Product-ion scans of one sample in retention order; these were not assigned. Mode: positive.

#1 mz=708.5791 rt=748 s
233.1927	7
277.2151	5
309.2776	73
310.2859	19
345.2234	5
438.2897	8
487.3244	5
491.3155	5
549.3720	5
563.3749	5
665.4378	5
705.5666	5
706.5642	14
708.5800	100

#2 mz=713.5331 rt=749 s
157.0996	2
173.1185	1
186.1255	1
231.1626	1
309.2797	2
310.2177	1
310.2833	1
335.2152	1
429.2830	1
433.2683	2
434.2733	1
446.2743	1
447.2943	1
460.2947	1
461.2963	1
505.3382	1
508.3434	1
518.3442	2
535.3497	1
549.3652	1
563.3721	1
607.3978	2
651.4212	1
665.4406	1
679.4548	1
710.5768	2
711.5856	1
713.5339	100

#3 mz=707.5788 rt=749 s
155.0684	2
159.1148	3
173.0781	2
179.1202	2
233.1893	2
277.1826	2
309.2769	20
310.2826	6
353.3057	3
389.2475	3
504.3289	3
505.3422	3
549.3604	2
665.4464	3
691.5753	2
704.5582	2
705.5638	6
707.5803	100

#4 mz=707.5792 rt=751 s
155.0686	3
172.1033	2
186.1297	2
205.1105	2
273.1657	1
295.1971	2
303.1902	2
309.2775	13
490.3097	2
505.3307	2
607.3990	2
621.4337	2
651.4304	3
705.5702	5
707.5788	100

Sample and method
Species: Cyanobacteria
MS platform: maXis
Data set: Cyanobacteria Plate 32 33 34
